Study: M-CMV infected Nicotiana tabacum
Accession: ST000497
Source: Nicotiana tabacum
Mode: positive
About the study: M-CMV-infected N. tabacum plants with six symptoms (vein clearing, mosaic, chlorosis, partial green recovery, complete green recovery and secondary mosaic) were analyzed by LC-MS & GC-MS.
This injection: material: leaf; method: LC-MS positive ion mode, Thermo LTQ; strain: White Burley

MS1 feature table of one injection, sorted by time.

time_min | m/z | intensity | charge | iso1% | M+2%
1.15 | 179.1 | 1.9e5 | - | - | -
1.15 | 114.2 | 7.9e4 | - | - | -
1.16 | 323.1 | 1.9e5 | - | - | -
1.16 | 195.1 | 1.1e5 | - | - | -
1.17 | 163.1 | 8.8e7 | 1 | 11 | 1
1.17 | 324.7 | 5.7e6 | 1 | 12 | 1
1.17 | 361.0 | 2.3e5 | 1 | 26 | -
1.17 | 363.0 | 8.4e4 | 1 | 26 | -
1.20 | 222.0 | 2.8e5 | 1 | 12 | -
1.20 | 236.0 | 7.7e4 | - | - | -
1.21 | 93.0 | 5.4e5 | 1 | 6 | -
1.21 | 341.3 | 9.3e4 | 1 | 28 | -
1.22 | 515.4 | 1.6e5 | 1 | 37 | 7
1.22 | 323.9 | 3.1e5 | - | - | -
1.27 | 515.4 | 2.7e6 | 1 | 30 | 6
1.27 | 258.3 | 2.8e5 | 1 | 10 | -
1.27 | 210.0 | 2.4e5 | 1 | 9 | -
1.29 | 202.2 | 6.4e5 | 1 | 12 | -
1.29 | 96.1 | 1.3e5 | - | - | -
1.31 | 124.0 | 3.4e5 | 1 | 8 | -
1.31 | 159.1 | 7.9e4 | - | - | -
1.32 | 179.1 | 6.5e5 | 1 | 16 | -
1.32 | 332.2 | 4.3e5 | 1 | 17 | 5
1.32 | 357.3 | 1.6e5 | 1 | 24 | -
1.33 | 161.1 | 9.8e6 | 1 | 12 | -
1.33 | 130.0 | 1.8e5 | 1 | 11 | -
1.33 | 515.4 | 8.5e5 | 1 | 31 | -
1.33 | 147.0 | 2.3e5 | 1 | 14 | -
1.33 | 320.9 | 1.4e5 | - | - | -
1.37 | 186.1 | 5.1e6 | 1 | 11 | 2
1.37 | 371.0 | 6.1e5 | 1 | 22 | 6
1.37 | 138.0 | 3.1e6 | 1 | 9 | 1
1.37 | 367.0 | 2.2e5 | 1 | 20 | 7
1.37 | 323.1 | 8.6e4 | - | - | -
1.38 | 182.1 | 1.2e6 | 1 | 11 | 2
1.39 | 245.1 | 5.7e5 | 1 | 13 | -
1.39 | 488.9 | 1.8e5 | 1 | 26 | 7
1.39 | 425.8 | 9.3e4 | 1 | 13 | -
1.39 | 488.2 | 8.7e4 | - | - | -
1.39 | 261.9 | 9.4e4 | 1 | 16 | -
1.40 | 599.5 | 1.9e5 | 1 | 37 | 7
1.40 | 192.9 | 8.7e4 | - | - | -
1.41 | 256.0 | 3.4e5 | 1 | 11 | 5
1.42 | 136.0 | 8.7e4 | - | - | -
1.45 | 205.0 | 4.5e5 | 1 | 11 | -
1.45 | 168.0 | 1.6e5 | - | - | -
1.47 | 176.1 | 1.2e5 | - | - | -
1.47 | 322.3 | 7.8e4 | 1 | 27 | 25
1.48 | 263.0 | 1.1e5 | 1 | 18 | -
1.49 | 132.0 | 3.6e6 | 1 | 7 | 1
1.53 | 135.0 | 2.6e7 | 1 | 6 | -
1.53 | 268.9 | 1.4e6 | 1 | 13 | 1
1.54 | 207.9 | 9.1e4 | - | - | -
1.54 | 413.0 | 8.1e4 | 1 | 20 | -
1.55 | 132.1 | 5.2e6 | 1 | 7 | -
1.55 | 265.9 | 4.8e5 | 1 | 14 | -
1.55 | 268.2 | 1.4e5 | - | - | -
1.55 | 263.0 | 8.8e4 | 1 | 24 | -
1.56 | 284.1 | 1.2e5 | 1 | 20 | -
1.58 | 168.1 | 7.6e5 | 1 | 12 | -
1.60 | 95.8 | 2.7e5 | - | - | -
1.60 | 126.0 | 9.4e4 | - | - | -
1.65 | 169.1 | 2.5e5 | 1 | 13 | -
1.66 | 237.8 | 2.6e5 | 1 | 7 | -
1.66 | 474.4 | 1.4e5 | 1 | 20 | 8
1.67 | 88.1 | 1.2e5 | - | - | -
1.68 | 270.1 | 1.2e5 | 1 | 16 | -
1.72 | 88.0 | 1.4e7 | 1 | 5 | -
1.72 | 211.0 | 9.5e4 | - | - | -
1.73 | 741.3 | 9.2e4 | - | - | -
1.73 | 494.7 | 8.7e4 | 1 | 30 | -
1.74 | 96.1 | 5.1e5 | - | - | -
1.74 | 322.3 | 1.3e5 | 1 | 22 | -
1.75 | 282.2 | 8.5e4 | 1 | 12 | -
1.76 | 789.6 | 5.9e5 | 1 | 41 | 11
1.76 | 403.6 | 1.3e5 | - | - | -
1.77 | 270.0 | 3.0e5 | 1 | 13 | -
1.79 | 236.9 | 1.0e5 | 1 | 18 | -
1.81 | 220.1 | 9.9e5 | 1 | 10 | 6
1.81 | 789.6 | 5.2e5 | 1 | 37 | 9
1.81 | 439.1 | 2.0e5 | 1 | 24 | 5
1.86 | 627.5 | 5.1e5 | 1 | 33 | 9
1.87 | 95.6 | 2.4e5 | - | - | -
1.87 | 185.0 | 8.0e4 | - | - | -
1.90 | 174.1 | 6.5e6 | 1 | 10 | 1
1.90 | 346.2 | 3.2e5 | - | - | -
1.90 | 347.1 | 3.0e5 | 1 | 22 | -
1.90 | 345.2 | 2.7e5 | - | - | -
1.91 | 173.1 | 3.0e6 | - | - | -
1.91 | 172.2 | 2.0e6 | - | - | -
1.91 | 171.2 | 7.0e5 | - | - | -
1.91 | 344.2 | 1.3e5 | - | - | -
1.91 | 243.4 | 1.3e5 | - | - | -
1.93 | 166.1 | 1.2e7 | 1 | 10 | 1
1.93 | 330.9 | 9.6e5 | 1 | 19 | 3
1.93 | 627.6 | 2.9e5 | 1 | 28 | -
1.93 | 188.1 | 1.2e5 | - | - | -
1.96 | 95.5 | 1.3e5 | - | - | -
1.96 | 324.1 | 8.0e4 | 1 | 25 | 13
2.00 | 122.0 | 1.7e7 | 1 | 8 | 1
